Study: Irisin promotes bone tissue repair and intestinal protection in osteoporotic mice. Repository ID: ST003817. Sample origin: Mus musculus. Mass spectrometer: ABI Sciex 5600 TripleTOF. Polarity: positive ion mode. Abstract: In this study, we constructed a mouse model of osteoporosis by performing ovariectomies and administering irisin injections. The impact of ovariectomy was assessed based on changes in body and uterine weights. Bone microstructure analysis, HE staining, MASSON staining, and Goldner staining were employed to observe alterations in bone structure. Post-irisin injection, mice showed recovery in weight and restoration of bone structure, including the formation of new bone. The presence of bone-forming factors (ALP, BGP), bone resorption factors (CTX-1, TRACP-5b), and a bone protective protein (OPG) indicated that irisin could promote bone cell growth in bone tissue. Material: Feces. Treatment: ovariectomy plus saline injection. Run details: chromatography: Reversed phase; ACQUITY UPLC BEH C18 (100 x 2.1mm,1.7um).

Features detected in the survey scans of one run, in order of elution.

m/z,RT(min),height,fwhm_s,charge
181.1222,4.48,2.1e6,11,-
175.1480,4.48,2.1e6,12,-
441.3351,4.48,2.1e6,18,-
207.1377,4.48,2.0e6,13,-
209.1535,4.48,2.0e6,35,-
426.3211,4.48,1.9e6,12,-
639.4459,4.48,1.7e6,4,-
93.3175,4.48,1.7e6,11,-
294.1519,4.48,1.7e6,9,-
255.2107,4.48,1.6e6,13,-
213.1635,4.48,1.6e6,12,-
241.1948,4.48,1.6e6,10,-
115.0543,4.48,1.5e6,18,-
363.3006,4.48,1.4e6,16,-
414.2988,4.48,1.3e6,4,-
322.2737,4.48,1.3e6,4,-
259.1692,4.48,1.2e6,4,-
482.3251,4.48,1.2e6,4,-
356.2434,4.48,1.2e6,10,-
315.2281,4.48,1.2e6,7,-
309.2573,4.48,1.1e6,6,-
83.0861,4.48,1.1e6,21,-
191.0701,4.48,1.1e6,29,-
227.1791,4.48,1.1e6,8,-
289.2159,4.48,1.1e6,11,-
457.3072,4.48,9.8e5,3,-
205.1586,4.48,9.7e5,49,-
167.1430,4.50,9.1e6,5,1
275.2004,4.50,6.8e6,7,1
107.0856,4.50,3.5e6,22,-
121.1012,4.50,2.6e6,22,-
247.1689,4.50,2.4e6,11,-
231.1589,4.50,2.3e6,7,-
233.1534,4.50,1.7e6,11,-
443.3150,4.50,1.4e6,11,-
261.1847,4.50,1.2e6,18,-
325.2521,4.50,1.1e6,20,-
412.2328,4.50,1.0e6,7,-
374.2966,4.50,9.7e5,9,-
288.1804,4.50,9.4e5,7,-
